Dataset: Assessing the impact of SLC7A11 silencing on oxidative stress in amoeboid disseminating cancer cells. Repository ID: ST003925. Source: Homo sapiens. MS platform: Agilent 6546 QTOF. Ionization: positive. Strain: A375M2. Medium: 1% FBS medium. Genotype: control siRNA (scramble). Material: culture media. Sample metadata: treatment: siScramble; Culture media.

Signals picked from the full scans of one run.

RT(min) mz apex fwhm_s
7.04 757.145 1.1e4 5
7.04 470.054 1.1e4 6
7.04 152.031 9.7e3 7
7.04 124.036 8.7e3 8
7.04 705.956 8.6e3 6
7.04 311.151 8.0e3 6
7.04 523.979 8.0e3 8
7.04 470.064 7.6e3 6
7.04 425.185 7.2e3 8
7.04 266.079 6.9e3 6
7.04 136.038 6.6e3 7
7.04 250.102 6.5e3 5
7.04 108.043 6.4e3 9
7.04 112.038 5.6e3 6
7.05 326.130 2.7e4 6
7.05 587.199 2.2e4 5
7.05 603.165 1.2e4 5
7.05 529.995 1.0e4 7
7.05 514.028 1.0e4 6
7.05 668.009 9.1e3 5
7.05 779.126 8.5e3 4
7.05 785.142 7.7e3 4
7.05 463.143 7.4e3 5
7.05 801.107 6.1e3 4
7.05 689.990 6.1e3 6
7.07 554.172 1.1e4 5
7.07 228.085 9.5e3 6
7.07 115.074 8.6e3 7
7.07 576.153 6.9e3 4
7.09 574.120 3.1e4 5
7.09 269.107 7.3e3 13
7.09 301.075 6.9e3 8
7.10 237.131 2.4e4 6
7.10 471.020 1.2e4 7
7.10 229.117 1.0e4 8
7.10 193.105 9.3e3 8
7.10 107.060 6.1e3 6
7.12 237.133 2.4e4 9
7.12 164.081 1.7e4 6
7.12 401.163 1.2e4 7
7.12 134.070 1.1e4 7
7.12 423.144 1.1e4 6
7.12 108.055 1.0e4 6
7.12 111.055 9.6e3 7
7.12 139.049 8.1e3 7
7.12 263.111 8.1e3 6
7.12 325.085 6.9e3 6
7.12 246.126 6.3e3 13
7.12 207.122 6.1e3 6
7.12 317.135 5.6e3 15
7.12 138.102 5.6e3 5
7.14 124.086 2.8e4 6
7.14 123.078 2.7e4 6
7.14 168.062 2.4e4 5
7.14 109.075 1.8e4 6
7.14 170.091 1.6e4 8
7.14 146.059 1.3e4 5
7.14 146.080 1.2e4 6
7.14 251.148 1.1e4 6
7.14 104.070 9.1e3 6
7.14 152.081 7.4e3 5
7.15 320.071 3.5e4 5
7.15 122.026 2.9e4 5
7.15 158.959 2.6e4 6
7.15 151.982 2.4e4 5
7.15 120.010 1.6e4 5
7.15 284.123 9.6e3 7
7.15 176.080 6.6e3 7
7.15 617.931 6.6e3 4
7.15 140.949 5.3e3 4
7.17 404.024 3.0e4 6
7.17 126.000 2.5e4 5
7.17 199.069 2.0e4 5
7.17 323.129 1.7e4 7
7.17 601.966 1.5e4 6
7.17 586.000 1.3e4 6
7.17 100.021 1.2e4 5
7.17 277.029 1.2e4 5
7.17 153.065 1.1e4 19
7.17 755.948 1.0e4 6
7.17 238.117 1.0e4 5
7.17 777.927 8.7e3 6
7.17 564.008 8.0e3 5
7.17 217.062 7.8e3 5
7.17 769.090 7.8e3 5
7.17 294.152 7.1e3 11
7.17 623.948 6.5e3 6
7.17 761.962 6.4e3 6
7.17 799.908 6.3e3 6
7.17 753.119 5.5e3 9
7.17 426.005 5.2e3 6
7.19 165.030 2.3e4 9
7.19 144.101 2.1e4 6
7.19 410.039 2.1e4 7
7.19 355.141 1.6e4 10
7.19 648.126 1.3e4 7
7.19 109.004 1.2e4 8
7.19 311.151 1.0e4 9
7.19 607.983 7.2e3 6
7.20 285.164 1.0e4 6
7.20 440.860 8.9e3 7
7.20 414.152 7.4e3 13
7.22 439.110 2.8e4 5
7.22 481.002 2.6e4 7
7.22 249.081 1.8e4 10
7.22 354.148 1.8e4 6
7.22 283.067 1.8e4 5
7.22 432.235 1.8e4 5
7.22 396.895 1.8e4 8
7.22 511.194 1.6e4 6
7.22 555.159 1.5e4 7
7.22 656.963 1.4e4 7
7.22 110.974 1.3e4 21
7.22 418.877 1.3e4 9
7.22 725.105 1.3e4 5
7.22 465.034 1.2e4 5
7.22 414.994 1.2e4 9
7.22 545.245 1.2e4 5
7.22 678.946 1.1e4 5
7.22 201.111 1.1e4 13
7.22 747.086 1.0e4 5
7.22 769.070 9.9e3 4
7.22 423.133 9.5e3 4
7.22 483.136 9.4e3 5
7.22 502.984 8.6e3 8
7.22 533.169 8.5e3 5
7.22 771.266 8.1e3 5
7.22 741.070 7.6e3 6
7.22 658.254 7.1e3 4
7.22 799.256 7.1e3 4
7.22 700.927 6.9e3 7
7.22 416.258 6.8e3 4
7.22 436.132 6.7e3 5
7.22 610.804 5.9e3 12
7.22 463.114 5.7e3 5
7.24 527.162 1.8e4 5
7.24 549.144 1.4e4 5
7.24 443.044 1.3e4 8
7.24 703.124 1.2e4 7
7.24 200.119 1.1e4 21
7.24 436.975 9.1e3 5
7.24 508.998 8.8e3 11
7.24 307.063 8.4e3 8
7.25 326.130 1.4e4 9
7.25 256.164 1.3e4 13
7.25 171.120 1.2e4 22
7.25 753.097 6.5e3 6
7.25 731.120 6.1e3 7
7.25 309.153 5.9e3 13
7.25 513.156 5.4e3 8
7.27 132.043 2.8e4 6
7.27 175.085 2.4e4 6
7.27 221.090 2.0e4 6
7.27 203.079 1.9e4 6
7.27 157.075 1.6e4 6
7.27 317.069 1.5e4 6
7.27 529.123 7.7e3 7
7.27 485.097 6.5e3 6
7.27 304.147 5.9e3 9
7.27 327.113 5.7e3 4
7.27 294.141 5.5e3 4
7.29 110.059 3.1e4 10
7.29 487.016 2.8e4 7
7.29 262.163 2.3e4 5
7.29 185.044 1.4e4 6
7.29 203.055 1.1e4 9
7.29 662.977 1.0e4 6
7.29 557.119 8.2e3 6
7.29 125.070 7.7e3 13
7.29 305.118 7.5e3 5
7.29 583.151 6.8e3 4
7.29 705.085 6.7e3 13
7.29 471.037 6.6e3 5
7.29 101.070 6.6e3 19
7.29 433.166 6.5e3 9
7.29 285.031 6.5e3 6
7.29 142.031 6.0e3 5
7.30 277.137 2.5e4 5
7.30 123.078 1.7e4 5
7.30 122.026 1.6e4 6
7.30 579.985 1.4e4 6
7.30 231.132 1.4e4 6
7.30 166.071 1.3e4 6
7.30 311.052 1.2e4 5
7.30 320.071 1.1e4 5
7.30 151.982 7.8e3 4
7.30 231.060 7.2e3 6
7.30 775.342 6.0e3 4
7.30 190.070 5.9e3 4
7.32 167.080 3.6e4 14
7.32 168.062 3.5e4 5
7.32 213.122 2.2e4 14
7.32 142.085 2.0e4 13
7.32 153.101 1.7e4 13
7.32 169.132 1.4e4 13
7.32 404.023 9.2e3 5
7.32 124.075 6.9e3 13
7.32 155.116 6.0e3 6
7.34 153.039 9.4e3 6
7.34 132.064 9.3e3 10
7.34 292.125 7.3e3 7
7.34 186.074 7.2e3 6
7.34 273.142 5.6e3 6
7.35 423.097 3.1e4 5
7.35 245.147 1.6e4 10
7.35 504.210 1.2e4 12
7.35 378.174 1.1e4 9
7.35 434.209 7.8e3 7
7.35 295.058 7.2e3 15
7.35 265.114 7.0e3 21
7.35 122.059 6.7e3 13
7.37 155.080 2.6e4 20
7.37 259.073 1.1e4 6
7.37 703.125 1.0e4 5
7.37 213.068 8.8e3 8
7.37 227.134 7.5e3 5
7.37 507.202 6.5e3 6
7.37 454.178 6.3e3 5
7.37 311.119 5.7e3 15
7.37 285.037 5.6e3 20
7.39 157.096 2.6e4 21
7.39 634.983 2.0e4 6
7.39 217.117 1.9e4 6
7.39 239.032 1.8e4 6
7.39 139.085 1.4e4 22
7.39 496.967 1.2e4 6
7.39 566.842 1.1e4 36
7.39 150.054 9.1e3 7
7.39 672.929 7.9e3 6
7.39 102.054 6.5e3 7
7.39 380.091 6.5e3 8
7.39 137.069 6.4e3 5
7.39 401.006 5.5e3 7
7.40 165.030 3.4e4 7
7.40 159.064 2.7e4 6
7.40 245.122 1.8e4 9
7.40 291.098 1.6e4 12
7.40 109.004 1.5e4 8
7.40 297.099 1.4e4 7
7.40 391.114 1.1e4 13
7.40 144.101 9.7e3 6
7.40 409.124 8.7e3 15
7.40 279.063 8.2e3 13
7.42 285.079 3.4e4 13
7.42 152.055 3.0e4 6
7.42 158.058 2.3e4 7
7.42 204.047 2.0e4 8
7.42 240.082 1.4e4 7
7.42 182.056 1.1e4 7
7.42 320.094 1.1e4 9
7.42 392.190 7.6e3 4
7.42 237.120 6.2e3 6
7.42 103.053 5.5e3 5
7.42 477.006 5.3e3 10
7.44 177.101 3.2e4 10
7.44 194.102 2.4e4 5
7.44 151.060 1.4e4 9
7.44 455.025 1.2e4 12
7.44 186.037 9.6e3 7
7.44 279.070 8.3e3 12
7.44 418.189 5.8e3 8
7.44 525.187 5.5e3 10
7.44 156.010 5.4e3 11
7.44 326.143 5.2e3 4
7.44 135.029 5.2e3 8
7.45 616.254 2.0e4 6
7.45 317.069 1.5e4 6
7.45 160.041 9.9e3 14
7.45 684.955 5.7e3 5
7.47 156.064 3.3e4 6
7.47 285.019 2.5e4 8
7.47 186.057 2.3e4 8
7.47 311.053 1.9e4 6
7.47 197.988 1.7e4 14
7.47 211.142 1.4e4 5
7.47 222.068 1.2e4 5
7.47 147.078 1.1e4 5
7.47 636.944 1.0e4 8
7.47 508.996 1.0e4 6
7.47 662.977 1.0e4 6
7.47 557.118 9.8e3 5
7.47 445.005 8.7e3 12
7.47 103.020 7.9e3 8
7.47 739.341 7.6e3 8
7.47 471.038 7.5e3 4
7.47 229.062 6.5e3 8
7.47 524.962 6.3e3 6
7.47 129.073 6.0e3 11
7.47 271.050 5.9e3 24
7.47 283.125 5.8e3 16
7.47 146.070 5.6e3 4
7.47 733.081 5.5e3 5
7.47 154.047 5.4e3 8
7.47 707.046 5.3e3 6
7.49 423.097 3.6e4 7
7.49 392.118 2.9e4 7
7.49 305.083 2.6e4 8
7.49 233.082 1.1e4 4
7.49 245.083 8.6e3 5
7.49 191.080 8.4e3 8
7.49 658.239 8.3e3 4
7.49 445.079 8.1e3 6
7.49 398.200 7.7e3 7
7.49 112.075 7.6e3 9
7.49 531.084 7.3e3 7
7.49 133.063 6.7e3 8
7.49 191.050 6.3e3 4
7.49 173.080 6.2e3 4
7.49 149.081 5.8e3 6
7.49 658.922 5.5e3 14
7.50 300.153 3.4e4 6
7.50 239.112 1.9e4 11
7.50 262.114 1.8e4 5
7.50 343.091 8.2e3 10
7.50 282.891 7.8e3 23
7.50 498.928 7.7e3 19
7.50 336.089 6.2e3 9
7.50 174.056 6.1e3 10
7.50 251.098 5.4e3 18
7.50 235.105 5.4e3 19
7.52 162.054 1.4e4 8
7.52 152.069 1.3e4 24
7.52 168.050 6.0e3 4
7.52 237.082 5.2e3 8
7.54 236.898 3.4e4 22
7.54 253.114 2.7e4 6
7.54 183.111 2.6e4 6
7.54 169.096 2.4e4 6
7.54 134.059 1.0e4 8
7.54 237.133 7.2e3 5
7.54 133.051 6.7e3 11
7.54 258.880 6.7e3 21
7.54 236.908 5.6e3 8
7.55 246.933 1.1e4 34
7.55 610.806 6.4e3 14
7.55 418.879 6.1e3 9
7.55 414.839 5.9e3 31
7.57 117.930 1.0e4 23
7.57 235.073 7.7e3 9
7.57 102.942 6.3e3 21
7.59 144.047 3.4e4 5
7.59 117.056 3.0e4 5
7.59 142.064 2.5e4 5
7.59 291.036 2.0e4 15
7.59 159.066 1.9e4 7
7.59 113.028 1.6e4 6
7.59 158.058 1.4e4 6
7.59 482.962 1.4e4 15
7.59 103.053 1.2e4 5
7.59 161.086 1.1e4 7
7.59 311.136 9.4e3 4
7.59 218.079 8.7e3 7
7.59 105.069 7.6e3 8
7.59 118.064 7.5e3 5
7.59 105.044 6.9e3 8
7.59 658.927 6.6e3 14
7.59 126.036 6.3e3 4
7.59 198.072 6.0e3 9
7.60 247.083 2.4e4 7
7.60 211.106 1.8e4 10
7.60 308.068 1.5e4 5
7.60 344.071 1.0e4 6
7.60 360.124 9.7e3 9
7.60 245.098 8.3e3 5
7.60 520.025 7.9e3 18
7.60 265.077 7.2e3 4
7.60 263.144 5.9e3 11
7.62 273.106 3.4e4 4
7.62 118.085 3.2e4 5
7.62 304.094 2.4e4 8
7.62 269.109 1.7e4 6
7.62 326.076 1.5e4 6
7.62 184.095 1.4e4 4
7.62 136.061 1.1e4 6
7.62 228.104 1.1e4 5
7.62 127.049 8.9e3 9
7.62 487.015 8.7e3 5
7.62 109.942 8.0e3 19
7.62 287.067 7.0e3 8
7.62 182.011 6.6e3 11
7.62 229.104 6.6e3 4
7.62 252.142 6.3e3 19
7.62 308.082 6.2e3 7
7.62 225.121 5.5e3 10
7.62 250.091 5.3e3 5
7.62 127.071 5.3e3 31
7.64 112.049 6.8e3 9
7.64 398.873 5.6e3 49
7.65 257.039 3.2e4 6
7.65 116.940 3.0e4 32
7.65 198.939 2.1e4 32
7.65 738.200 8.2e3 7
7.65 295.136 6.9e3 6
7.65 224.885 6.3e3 9
7.65 293.042 6.0e3 29
7.65 372.152 5.8e3 4
7.67 180.929 1.6e4 31
7.67 380.092 1.3e4 5
7.67 374.902 1.2e4 23
7.67 239.965 8.8e3 32
